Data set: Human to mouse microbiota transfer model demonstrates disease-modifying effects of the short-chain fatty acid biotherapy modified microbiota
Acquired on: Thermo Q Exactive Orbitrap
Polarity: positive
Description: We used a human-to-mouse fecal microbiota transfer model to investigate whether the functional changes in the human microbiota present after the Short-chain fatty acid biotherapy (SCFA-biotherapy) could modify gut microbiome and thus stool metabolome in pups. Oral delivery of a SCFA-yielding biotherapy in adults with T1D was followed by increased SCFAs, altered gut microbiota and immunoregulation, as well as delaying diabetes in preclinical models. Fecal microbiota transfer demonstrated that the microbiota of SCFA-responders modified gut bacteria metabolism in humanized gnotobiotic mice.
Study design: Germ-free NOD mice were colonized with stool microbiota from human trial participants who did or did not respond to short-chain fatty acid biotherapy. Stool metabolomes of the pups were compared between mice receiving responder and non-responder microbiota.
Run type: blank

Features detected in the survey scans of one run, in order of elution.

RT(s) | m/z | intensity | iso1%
654 | 579.8652 | 1.3e5 | -
654 | 148.0396 | 9.0e4 | -
655 | 244.1297 | 1.4e5 | -
655 | 612.8370 | 1.3e5 | -
655 | 165.1026 | 1.1e5 | -
656 | 212.1231 | 2.7e5 | -
656 | 275.1742 | 1.2e5 | -
656 | 636.7915 | 1.1e5 | -
656 | 253.1553 | 1.0e5 | -
656 | 272.1127 | 9.1e4 | -
657 | 256.1284 | 1.2e5 | -
657 | 633.8497 | 1.1e5 | -
657 | 105.0740 | 1.0e5 | -
657 | 195.0661 | 9.6e4 | -
657 | 168.0771 | 9.5e4 | -
657 | 131.1294 | 9.3e4 | -
658 | 413.8613 | 1.5e5 | -
658 | 242.1866 | 1.0e5 | -
658 | 348.2573 | 1.0e5 | -
658 | 226.1192 | 9.8e4 | -
658 | 621.3853 | 8.7e4 | -
659 | 212.0788 | 3.1e5 | -
659 | 1074.7421 | 1.4e5 | -
659 | 171.1208 | 1.2e5 | -
659 | 411.1564 | 1.0e5 | -
659 | 141.1227 | 9.6e4 | -
659 | 252.1592 | 9.5e4 | -
659 | 148.1083 | 9.1e4 | -
660 | 453.2782 | 1.5e5 | -
660 | 789.8212 | 1.5e5 | -
660 | 231.1344 | 1.3e5 | -
660 | 233.9155 | 1.3e5 | -
660 | 218.1032 | 1.2e5 | -
660 | 158.0968 | 1.0e5 | -
660 | 127.0869 | 1.0e5 | -
660 | 226.1303 | 8.7e4 | -
661 | 340.1917 | 1.4e5 | -
661 | 227.1393 | 1.3e5 | -
661 | 157.0975 | 1.0e5 | -
662 | 472.3792 | 1.5e5 | -
662 | 452.3572 | 1.1e5 | -
662 | 224.0918 | 1.0e5 | -
662 | 100.1093 | 9.1e4 | -
663 | 223.0761 | 3.0e5 | -
663 | 340.3155 | 1.6e5 | -
663 | 679.5723 | 1.2e5 | -
663 | 223.1548 | 1.1e5 | -
663 | 185.1289 | 1.1e5 | -
663 | 144.9767 | 1.1e5 | -
663 | 251.1621 | 1.0e5 | -
664 | 215.0946 | 2.4e5 | -
664 | 354.1815 | 1.4e5 | -
664 | 831.8117 | 1.3e5 | -
664 | 136.0971 | 1.2e5 | -
664 | 379.2378 | 1.1e5 | -
664 | 262.1440 | 1.1e5 | -
665 | 215.1144 | 2.5e5 | -
665 | 990.7587 | 1.4e5 | -
665 | 198.1858 | 1.1e5 | -
665 | 157.1704 | 9.7e4 | -
666 | 138.1221 | 1.8e5 | -
666 | 210.1497 | 1.3e5 | -
666 | 187.1082 | 1.2e5 | -
666 | 228.0871 | 9.6e4 | -
667 | 100.1124 | 1.9e5 | -
667 | 179.1128 | 1.7e5 | -
667 | 144.1751 | 2.6e5 | -
667 | 128.9668 | 2.4e5 | -
667 | 1063.7497 | 1.5e5 | -
667 | 172.1702 | 1.1e5 | -
667 | 452.3570 | 1.0e5 | -
667 | 413.7906 | 1.0e5 | -
667 | 166.0972 | 9.0e4 | -
667 | 171.1022 | 8.9e4 | -
668 | 352.7548 | 1.5e5 | -
668 | 240.1336 | 1.3e5 | -
668 | 200.1764 | 1.0e5 | -
668 | 360.1823 | 1.0e5 | -
669 | 181.1131 | 4.4e5 | -
669 | 211.1195 | 3.8e5 | -
669 | 166.0894 | 3.5e5 | -
669 | 1021.7603 | 1.7e5 | -
669 | 277.7315 | 1.3e5 | -
669 | 206.1125 | 1.3e5 | -
669 | 434.1901 | 1.1e5 | -
669 | 113.0905 | 1.1e5 | -
670 | 614.8107 | 1.5e5 | -
670 | 183.0656 | 1.2e5 | -
670 | 148.0396 | 9.7e4 | -
671 | 307.2133 | 1.1e5 | -
671 | 266.1239 | 9.1e4 | -
671 | 357.2837 | 9.0e4 | -
672 | 782.7771 | 1.4e5 | -
672 | 125.0382 | 1.4e5 | -
672 | 760.7928 | 1.3e5 | -
672 | 202.1189 | 1.1e5 | -
673 | 166.1079 | 2.8e5 | -
673 | 559.8574 | 1.4e5 | -
673 | 464.8387 | 1.0e5 | -
673 | 915.7951 | 9.6e4 | -
674 | 212.0614 | 4.1e5 | -
674 | 159.1244 | 3.8e5 | -
674 | 212.1752 | 1.8e5 | -
674 | 148.1085 | 1.0e5 | -
674 | 255.2184 | 1.0e5 | -
675 | 118.0582 | 2.1e5 | -
675 | 182.1908 | 1.3e5 | -
675 | 343.1545 | 1.2e5 | -
675 | 679.4515 | 9.9e4 | -
676 | 212.0683 | 2.1e5 | -
676 | 340.2044 | 1.5e5 | -
676 | 579.8661 | 1.5e5 | -
676 | 137.0459 | 1.1e5 | -
676 | 162.0707 | 1.1e5 | -
676 | 105.0741 | 1.0e5 | -
677 | 127.0871 | 9.9e4 | -
678 | 158.0684 | 3.3e5 | -
678 | 118.0518 | 2.5e5 | -
678 | 234.1849 | 1.4e5 | -
678 | 125.0711 | 1.3e5 | -
678 | 413.8606 | 1.2e5 | -
678 | 211.0957 | 9.0e4 | -
678 | 203.1069 | 9.0e4 | -
679 | 175.1193 | 4.5e5 | -
679 | 895.7862 | 1.4e5 | -
679 | 277.7314 | 1.2e5 | -
679 | 187.1083 | 1.0e5 | -
679 | 612.8378 | 1.0e5 | -
679 | 244.2022 | 9.8e4 | -
679 | 167.0820 | 8.9e4 | -
680 | 210.1497 | 1.2e5 | -
680 | 250.1896 | 9.7e4 | -
681 | 109.0635 | 1.9e5 | -
681 | 185.1292 | 1.2e5 | -
681 | 131.0818 | 1.1e5 | -
681 | 227.1525 | 1.0e5 | -
681 | 241.1666 | 9.1e4 | -
682 | 212.0568 | 3.3e5 | -
682 | 155.0694 | 2.0e5 | -
682 | 340.1800 | 2.0e5 | -
682 | 337.2239 | 1.9e5 | -
682 | 340.3276 | 1.7e5 | -
682 | 472.3788 | 1.3e5 | -
682 | 801.3123 | 1.2e5 | -
682 | 233.9155 | 1.1e5 | -
682 | 235.1182 | 1.0e5 | -
682 | 148.0396 | 9.8e4 | -
682 | 155.0756 | 9.2e4 | -
682 | 130.1341 | 9.1e4 | -
682 | 171.1208 | 1.1e5 | -
682 | 679.4512 | 9.0e4 | -
684 | 166.0895 | 3.7e5 | -
684 | 253.9239 | 3.6e5 | -
684 | 192.1481 | 1.2e5 | -
684 | 261.1218 | 1.1e5 | -
684 | 179.1072 | 1.1e5 | -
684 | 226.1192 | 1.0e5 | -
684 | 157.0975 | 9.0e4 | -
685 | 102.1279 | 3.5e5 | -
685 | 212.0789 | 3.2e5 | -
685 | 245.1865 | 2.9e5 | -
685 | 717.8308 | 1.4e5 | -
685 | 173.1289 | 1.2e5 | -
685 | 695.8489 | 9.4e4 | -
685 | 365.2065 | 8.8e4 | -
686 | 147.9596 | 2.3e5 | -
686 | 340.0427 | 1.2e5 | -
686 | 297.9139 | 1.1e5 | -
686 | 362.0230 | 1.1e5 | -
686 | 256.1182 | 8.8e4 | -
687 | 309.1578 | 1.8e5 | -
687 | 237.1801 | 1.2e5 | -
687 | 969.7760 | 1.2e5 | -
687 | 147.9984 | 1.1e5 | -
687 | 452.3568 | 1.1e5 | -
688 | 138.0552 | 4.0e5 | -
688 | 213.9315 | 1.7e5 | -
688 | 633.8490 | 1.5e5 | -
688 | 612.8354 | 1.3e5 | -
688 | 288.1084 | 1.2e5 | -
688 | 256.1657 | 1.1e5 | -
688 | 679.5727 | 1.0e5 | -
688 | 812.3032 | 1.0e5 | -
688 | 228.0874 | 9.5e4 | -
688 | 206.1029 | 8.9e4 | -
689 | 128.9397 | 4.7e5 | -
689 | 107.9670 | 3.9e5 | -
689 | 172.1086 | 3.6e5 | -
689 | 212.1344 | 2.1e5 | -
689 | 116.0821 | 1.7e5 | -
689 | 227.1392 | 1.4e5 | -
689 | 425.8598 | 1.3e5 | -
689 | 86.0602 | 1.2e5 | -
689 | 252.9162 | 1.2e5 | -
689 | 174.1131 | 1.0e5 | -
690 | 225.1327 | 3.8e5 | -
690 | 319.8958 | 3.0e5 | -
690 | 285.2417 | 1.5e5 | -
690 | 1074.7409 | 1.1e5 | -
690 | 462.8519 | 1.1e5 | -
690 | 253.1552 | 1.0e5 | -
690 | 246.1339 | 1.0e5 | -
690 | 142.0978 | 9.5e4 | -
691 | 128.9669 | 4.1e5 | -
691 | 212.0609 | 3.8e5 | -
691 | 212.1230 | 2.4e5 | -
691 | 188.1036 | 2.4e5 | -
691 | 359.1833 | 1.7e5 | -
691 | 187.1270 | 1.3e5 | -
691 | 106.0864 | 9.2e4 | -
692 | 100.1123 | 1.8e5 | -
692 | 357.2837 | 1.1e5 | -
693 | 184.0609 | 1.9e5 | -
693 | 216.1222 | 1.8e5 | -
693 | 251.1617 | 1.1e5 | -
693 | 212.0153 | 9.6e4 | -
694 | 381.9002 | 1.1e5 | -
695 | 199.1013 | 4.5e5 | -
695 | 155.1118 | 2.0e5 | -
695 | 262.1436 | 1.2e5 | -
695 | 1158.7240 | 1.1e5 | -
695 | 1021.7599 | 9.7e4 | -
695 | 440.8303 | 9.3e4 | -
695 | 156.0872 | 1.5e5 | -
695 | 256.0839 | 1.1e5 | -
695 | 623.8285 | 1.1e5 | -
695 | 336.2285 | 9.8e4 | -
696 | 212.0745 | 4.5e5 | -
696 | 302.0850 | 2.5e5 | -
696 | 182.0941 | 1.5e5 | -
696 | 171.1201 | 1.3e5 | -
696 | 1011.2696 | 1.1e5 | -
696 | 105.9539 | 1.0e5 | -
696 | 226.1083 | 9.1e4 | -
696 | 131.1293 | 8.8e4 | -
697 | 449.1930 | 1.9e5 | -
697 | 149.1176 | 1.5e5 | -
697 | 284.0746 | 1.4e5 | -
697 | 187.1448 | 1.1e5 | -
697 | 126.0815 | 1.1e5 | -
698 | 196.1325 | 1.8e5 | -
698 | 165.0551 | 1.3e5 | -
698 | 274.8955 | 1.2e5 | -
698 | 679.5720 | 1.1e5 | -
698 | 188.0922 | 1.0e5 | -
698 | 113.0710 | 8.8e4 | -
699 | 133.0724 | 2.7e5 | -
699 | 499.3293 | 1.3e5 | -
699 | 218.1157 | 1.3e5 | -
699 | 360.1827 | 1.2e5 | -
699 | 475.2920 | 1.1e5 | -
700 | 240.1340 | 1.0e5 | -
700 | 198.1859 | 9.8e4 | -
700 | 801.3110 | 9.0e4 | -
701 | 340.3032 | 2.4e5 | -
701 | 142.0504 | 1.7e5 | -
701 | 340.3277 | 1.6e5 | -
701 | 456.3520 | 1.4e5 | -
701 | 129.0661 | 1.3e5 | -
701 | 679.4519 | 1.0e5 | -
701 | 157.1703 | 1.0e5 | -
701 | 452.3566 | 9.7e4 | -
701 | 187.1083 | 9.1e4 | -
702 | 212.1168 | 4.0e5 | -
702 | 340.9033 | 1.1e5 | -
702 | 294.8739 | 1.0e5 | -
702 | 228.1344 | 9.4e4 | -
702 | 211.1447 | 8.6e4 | -
703 | 212.0565 | 2.3e5 | -
703 | 368.0565 | 1.5e5 | -
703 | 150.0271 | 1.3e5 | -
703 | 284.1665 | 1.0e5 | -
704 | 317.1724 | 1.7e5 | -
704 | 352.8760 | 9.9e4 | -
704 | 782.7747 | 9.7e4 | -
704 | 268.1910 | 9.3e4 | -
704 | 338.1393 | 8.6e4 | -
705 | 674.8387 | 4.2e5 | -
705 | 168.0695 | 3.0e5 | -
705 | 252.1451 | 1.1e5 | -
706 | 705.8395 | 2.6e5 | -
706 | 990.7582 | 1.8e5 | -
706 | 100.0394 | 1.3e5 | -
706 | 224.0914 | 1.1e5 | -
706 | 200.1761 | 1.1e5 | -
707 | 212.0680 | 2.3e5 | -
707 | 255.0980 | 1.6e5 | -
707 | 100.1117 | 1.4e5 | -
707 | 226.1078 | 1.1e5 | -
707 | 215.1757 | 9.6e4 | -
707 | 90.0550 | 8.9e4 | -
708 | 340.2264 | 1.9e5 | -
708 | 154.0866 | 1.5e5 | -
708 | 218.1397 | 9.1e4 | -
708 | 789.8211 | 2.0e5 | -
708 | 1074.7404 | 1.8e5 | -
708 | 293.1810 | 1.5e5 | -
708 | 340.1913 | 1.4e5 | -
708 | 509.2782 | 1.4e5 | -
708 | 831.8143 | 1.2e5 | -
708 | 237.1800 | 1.0e5 | -
708 | 357.2835 | 1.0e5 | -
708 | 202.1087 | 9.4e4 | -
709 | 212.0617 | 2.2e5 | -
709 | 801.8137 | 1.5e5 | -
709 | 197.1293 | 1.4e5 | -
709 | 254.1251 | 1.3e5 | -
709 | 398.8408 | 1.1e5 | -
709 | 290.8849 | 1.0e5 | -
709 | 179.1268 | 9.5e4 | -
710 | 360.2573 | 1.2e5 | -
711 | 413.8611 | 1.9e5 | -
711 | 873.8038 | 1.7e5 | -
711 | 168.9614 | 1.2e5 | -
711 | 250.1896 | 9.0e4 | -
712 | 1220.7249 | 2.4e5 | -
712 | 147.1688 | 1.9e5 | -
712 | 1158.7230 | 1.4e5 | -
712 | 707.8125 | 1.2e5 | -
712 | 212.1371 | 1.1e5 | -
712 | 313.1761 | 1.1e5 | -
712 | 717.3315 | 9.9e4 | -
713 | 590.8569 | 2.6e5 | -
713 | 256.1163 | 1.8e5 | -
713 | 158.1181 | 1.2e5 | -
713 | 320.9052 | 1.2e5 | -
713 | 379.2380 | 1.1e5 | -
714 | 1010.7674 | 1.7e5 | -
714 | 147.9982 | 1.2e5 | -
714 | 539.8485 | 1.1e5 | -
715 | 128.9138 | 2.2e5 | -
715 | 205.1020 | 1.1e5 | -
715 | 185.1287 | 9.2e4 | -
716 | 348.7739 | 1.6e5 | -
716 | 636.7932 | 1.4e5 | -
716 | 119.0553 | 1.3e5 | -
716 | 253.1553 | 1.2e5 | -
716 | 271.0605 | 1.1e5 | -
717 | 362.0234 | 1.3e5 | -
718 | 199.1061 | 2.0e5 | -
718 | 665.8213 | 1.5e5 | -
718 | 452.3564 | 1.4e5 | -
718 | 187.1447 | 1.2e5 | -
718 | 373.2586 | 1.1e5 | -
718 | 675.3407 | 9.1e4 | -
719 | 340.3282 | 1.8e5 | -
719 | 285.2417 | 1.5e5 | -
719 | 129.1025 | 1.4e5 | -
719 | 125.0712 | 1.0e5 | -
720 | 128.9935 | 2.1e5 | -
720 | 142.1227 | 9.7e4 | -
720 | 703.5013 | 9.4e4 | -
720 | 105.0741 | 8.8e4 | -
721 | 769.8115 | 2.6e5 | -
721 | 405.1999 | 2.4e5 | -
721 | 340.2266 | 1.8e5 | -
721 | 696.8196 | 1.6e5 | -
721 | 1189.7259 | 1.3e5 | -
721 | 760.7934 | 1.3e5 | -
721 | 549.8691 | 1.1e5 | -
721 | 885.7973 | 1.1e5 | -
722 | 780.8029 | 2.0e5 | -
722 | 979.7667 | 1.8e5 | -
722 | 242.1868 | 1.5e5 | -
722 | 633.8512 | 1.4e5 | -
722 | 86.0602 | 1.1e5 | -
722 | 133.1168 | 9.1e4 | -
722 | 340.0421 | 1.2e5 | -
722 | 1105.7511 | 1.1e5 | -
723 | 864.7851 | 1.5e5 | -
723 | 1147.7328 | 1.5e5 | -
723 | 234.1849 | 1.3e5 | -
723 | 509.2777 | 9.6e4 | -
724 | 822.7944 | 3.2e5 | -
724 | 320.9050 | 1.6e5 | -
724 | 210.1120 | 1.5e5 | -
724 | 129.0660 | 1.1e5 | -
724 | 357.2838 | 1.1e5 | -
724 | 113.0712 | 1.1e5 | -
724 | 843.3017 | 1.0e5 | -
725 | 296.0519 | 3.6e5 | -
725 | 685.8305 | 3.1e5 | -
725 | 937.7776 | 2.9e5 | -
725 | 559.8570 | 2.2e5 | -
725 | 290.2082 | 2.1e5 | -
725 | 227.0869 | 2.0e5 | -
725 | 212.0682 | 1.8e5 | -
725 | 122.5475 | 1.2e5 | -
725 | 528.8897 | 1.2e5 | -
725 | 309.1575 | 1.2e5 | -
726 | 211.1812 | 3.1e5 | -
726 | 340.2171 | 2.8e5 | -
726 | 381.9041 | 1.7e5 | -
726 | 212.1231 | 1.6e5 | -
726 | 1063.7516 | 1.5e5 | -
726 | 210.1496 | 1.2e5 | -
726 | 156.1027 | 1.2e5 | -
726 | 111.0444 | 1.1e5 | -
726 | 288.1084 | 1.1e5 | -
726 | 844.7734 | 9.0e4 | -
